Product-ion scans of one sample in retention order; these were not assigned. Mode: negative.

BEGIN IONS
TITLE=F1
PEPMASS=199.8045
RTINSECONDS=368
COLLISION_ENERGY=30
99.926 11
162.839 456
164.836 429
199.804 999
END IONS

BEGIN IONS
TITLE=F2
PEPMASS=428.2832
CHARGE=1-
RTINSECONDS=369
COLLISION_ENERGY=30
62.991 77
74.025 169
101.059 32
164.038 394
263.239 63
306.277 45
320.295 818
337.262 251
351.259 65
360.253 235
364.283 252
384.293 78
413.258 295
428.283 999
END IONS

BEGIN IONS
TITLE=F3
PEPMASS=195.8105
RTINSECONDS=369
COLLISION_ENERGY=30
128.010 18
160.842 829
195.810 999
END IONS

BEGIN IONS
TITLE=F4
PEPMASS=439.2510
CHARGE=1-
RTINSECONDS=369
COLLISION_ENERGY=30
65.886 19
84.939 26
99.926 25
100.933 78
116.928 284
152.997 18
303.231 26
314.890 17
359.018 37
377.251 41
395.261 89
421.241 25
439.251 999
END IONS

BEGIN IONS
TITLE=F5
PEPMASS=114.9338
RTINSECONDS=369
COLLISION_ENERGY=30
97.931 15
99.926 50
114.934 999
END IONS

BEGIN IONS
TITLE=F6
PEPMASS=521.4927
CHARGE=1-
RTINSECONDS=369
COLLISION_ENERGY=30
57.945 42
116.928 13
125.873 36
152.995 28
160.842 31
220.851 10
239.023 8
297.957 12
411.132 17
412.137 17
413.132 15
453.304 12
503.291 13
521.492 999
END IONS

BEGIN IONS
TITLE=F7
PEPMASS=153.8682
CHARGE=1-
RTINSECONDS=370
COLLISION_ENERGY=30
153.835 7
153.868 999
153.901 8
END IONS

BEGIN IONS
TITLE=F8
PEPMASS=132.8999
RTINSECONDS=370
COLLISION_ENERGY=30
100.933 226
115.920 999
116.920 37
132.900 377
END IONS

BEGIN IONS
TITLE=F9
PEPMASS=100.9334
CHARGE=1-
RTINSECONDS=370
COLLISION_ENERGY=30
99.926 11
100.933 999
END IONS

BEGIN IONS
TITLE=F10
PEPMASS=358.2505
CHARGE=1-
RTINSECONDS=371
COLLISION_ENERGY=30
76.037 711
100.934 999
130.735 715
184.517 773
199.677 722
END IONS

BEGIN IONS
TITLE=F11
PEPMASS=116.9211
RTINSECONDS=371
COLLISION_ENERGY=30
99.926 999
END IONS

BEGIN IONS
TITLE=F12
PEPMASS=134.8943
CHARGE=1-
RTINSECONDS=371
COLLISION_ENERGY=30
134.866 20
134.894 999
134.922 7
END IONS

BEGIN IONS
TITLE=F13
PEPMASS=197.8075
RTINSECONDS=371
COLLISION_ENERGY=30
160.842 247
162.839 615
197.807 999
END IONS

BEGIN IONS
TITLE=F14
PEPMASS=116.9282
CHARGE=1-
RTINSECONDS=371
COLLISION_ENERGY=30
99.926 15
116.928 999
END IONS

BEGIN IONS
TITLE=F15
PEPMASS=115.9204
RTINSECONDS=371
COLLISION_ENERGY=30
99.926 42
115.920 999
END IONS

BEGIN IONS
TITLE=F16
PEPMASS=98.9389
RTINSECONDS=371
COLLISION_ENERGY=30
97.931 10
98.907 6
98.939 999
END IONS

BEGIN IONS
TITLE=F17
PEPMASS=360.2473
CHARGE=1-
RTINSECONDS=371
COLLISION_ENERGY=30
74.020 220
74.024 999
136.906 214
316.811 211
END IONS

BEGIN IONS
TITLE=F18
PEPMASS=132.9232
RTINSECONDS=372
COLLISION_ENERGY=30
100.933 215
115.920 999
116.920 33
132.923 415
END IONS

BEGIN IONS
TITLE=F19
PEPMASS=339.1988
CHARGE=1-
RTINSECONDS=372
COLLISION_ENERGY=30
133.151 8
146.938 18
290.288 8
326.210 8
339.198 999
END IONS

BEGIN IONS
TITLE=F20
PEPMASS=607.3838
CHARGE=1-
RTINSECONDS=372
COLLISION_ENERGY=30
71.014 40
75.009 177
85.029 189
87.008 44
95.013 47
99.009 108
103.003 59
113.024 746
115.003 28
116.928 49
117.019 86
129.019 58
149.060 96
157.014 52
175.024 254
416.324 41
431.351 453
432.355 24
589.371 41
607.378 999
END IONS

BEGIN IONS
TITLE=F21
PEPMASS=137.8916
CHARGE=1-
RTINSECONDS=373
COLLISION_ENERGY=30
99.029 8
137.891 999
END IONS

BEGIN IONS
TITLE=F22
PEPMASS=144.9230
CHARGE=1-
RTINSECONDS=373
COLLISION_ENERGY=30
100.933 999
101.933 21
END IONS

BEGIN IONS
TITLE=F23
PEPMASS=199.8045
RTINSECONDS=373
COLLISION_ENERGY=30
99.926 18
162.839 466
164.836 426
199.805 999
END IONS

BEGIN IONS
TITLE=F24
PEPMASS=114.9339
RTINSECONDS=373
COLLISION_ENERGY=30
97.931 16
99.926 56
114.934 999
END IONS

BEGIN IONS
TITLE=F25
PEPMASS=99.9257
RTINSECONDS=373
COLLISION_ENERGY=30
42.983 6
52.916 7
83.931 25
99.926 999
END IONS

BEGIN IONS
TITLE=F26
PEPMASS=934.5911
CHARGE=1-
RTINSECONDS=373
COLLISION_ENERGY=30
99.925 58
116.928 999
117.929 24
END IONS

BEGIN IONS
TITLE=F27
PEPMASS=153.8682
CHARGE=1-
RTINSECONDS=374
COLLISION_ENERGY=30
153.835 7
153.868 999
153.901 7
END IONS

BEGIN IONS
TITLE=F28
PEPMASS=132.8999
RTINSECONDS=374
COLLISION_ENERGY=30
100.933 220
115.920 999
116.920 41
132.900 385
END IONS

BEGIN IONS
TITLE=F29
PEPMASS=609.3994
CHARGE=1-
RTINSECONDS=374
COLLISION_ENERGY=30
71.014 66
75.009 161
85.029 162
87.008 39
95.013 48
99.008 103
100.934 78
103.003 63
113.024 722
116.928 58
117.019 108
129.019 32
149.011 27
152.996 26
157.014 56
175.024 266
180.891 30
367.292 30
432.354 54
433.368 999
434.373 45
591.390 27
609.395 849
END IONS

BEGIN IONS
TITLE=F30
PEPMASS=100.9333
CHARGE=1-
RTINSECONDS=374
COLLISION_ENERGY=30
99.925 11
100.933 999
END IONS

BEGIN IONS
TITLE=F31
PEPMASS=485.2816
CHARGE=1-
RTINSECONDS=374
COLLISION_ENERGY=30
53.918 6
53.921 40
100.933 29
116.928 20
485.281 999
END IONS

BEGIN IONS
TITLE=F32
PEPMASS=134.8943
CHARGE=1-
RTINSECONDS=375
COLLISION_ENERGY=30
134.868 22
134.894 999
134.922 8
END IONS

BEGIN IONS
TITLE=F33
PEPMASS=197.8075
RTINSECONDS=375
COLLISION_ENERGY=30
160.842 260
162.839 650
197.807 999
END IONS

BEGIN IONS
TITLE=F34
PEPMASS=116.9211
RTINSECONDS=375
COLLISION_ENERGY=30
99.926 999
END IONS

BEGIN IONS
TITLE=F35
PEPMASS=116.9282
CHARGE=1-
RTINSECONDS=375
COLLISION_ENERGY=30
99.926 15
116.928 999
END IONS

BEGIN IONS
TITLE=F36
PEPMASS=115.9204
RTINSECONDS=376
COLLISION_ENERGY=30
99.926 31
115.920 999
END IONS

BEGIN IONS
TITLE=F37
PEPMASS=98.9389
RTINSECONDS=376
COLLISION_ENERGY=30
97.931 10
98.939 999
END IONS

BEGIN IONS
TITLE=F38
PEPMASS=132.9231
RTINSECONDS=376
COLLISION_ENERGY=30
100.933 230
115.920 999
116.920 31
132.923 394
END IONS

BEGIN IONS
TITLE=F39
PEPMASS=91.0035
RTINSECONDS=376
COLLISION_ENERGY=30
44.998 999
END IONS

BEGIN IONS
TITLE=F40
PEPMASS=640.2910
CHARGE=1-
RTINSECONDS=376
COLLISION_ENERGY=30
116.928 999
END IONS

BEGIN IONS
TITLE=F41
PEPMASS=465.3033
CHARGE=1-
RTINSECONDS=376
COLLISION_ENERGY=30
96.960 76
465.303 999
END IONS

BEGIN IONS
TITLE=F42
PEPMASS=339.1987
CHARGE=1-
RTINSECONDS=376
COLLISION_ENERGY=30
146.938 18
339.198 999
END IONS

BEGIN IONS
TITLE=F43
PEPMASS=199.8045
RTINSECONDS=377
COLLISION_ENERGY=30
99.925 27
162.839 466
164.836 391
199.804 999
END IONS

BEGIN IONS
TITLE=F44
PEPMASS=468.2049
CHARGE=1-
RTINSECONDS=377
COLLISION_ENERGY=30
84.939 33
96.960 35
98.956 57
100.933 403
116.928 999
117.929 38
141.960 34
142.944 64
180.066 27
186.934 35
322.273 34
388.194 26
406.204 315
423.293 21
433.192 56
442.275 63
468.203 85
END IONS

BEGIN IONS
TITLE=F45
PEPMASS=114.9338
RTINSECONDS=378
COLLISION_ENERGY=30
97.931 15
99.926 60
114.934 999
END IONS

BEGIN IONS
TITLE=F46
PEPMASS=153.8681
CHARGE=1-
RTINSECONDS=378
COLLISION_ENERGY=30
153.835 7
153.868 999
153.901 8
END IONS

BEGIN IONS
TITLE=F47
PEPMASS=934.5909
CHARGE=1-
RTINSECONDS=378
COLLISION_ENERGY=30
99.926 49
116.928 999
117.928 20
END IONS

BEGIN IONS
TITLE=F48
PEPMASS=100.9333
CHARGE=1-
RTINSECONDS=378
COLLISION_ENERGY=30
99.926 12
100.933 999
END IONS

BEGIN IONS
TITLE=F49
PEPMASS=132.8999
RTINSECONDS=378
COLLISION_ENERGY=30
100.933 220
115.920 999
116.920 36
132.900 354
END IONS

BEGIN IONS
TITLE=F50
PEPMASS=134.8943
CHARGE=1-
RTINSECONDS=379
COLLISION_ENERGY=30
134.866 23
134.894 999
134.921 7
END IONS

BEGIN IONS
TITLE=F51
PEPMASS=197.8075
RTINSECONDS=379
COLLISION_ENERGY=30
160.842 248
162.839 690
197.807 999
END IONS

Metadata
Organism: Mus musculus
Acquired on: Thermo Orbitrap Exploris 120
Study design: Young mice were gavaged with sodium fluoride at low or high dose or with saline for 8 weeks to test how fluoride affects the intestinal barrier and gut microbiota. Ileal contents were profiled by untargeted metabolomics to link metabolite changes to barrier and cytoskeleton effects.
Strain: C57BL/6J
Treatment: sodium fluoride (gavage)
Extract: 80% methanol-water
Material: ileal contents
Dose: 12 mg/kg
Time: 8 weeks
Study: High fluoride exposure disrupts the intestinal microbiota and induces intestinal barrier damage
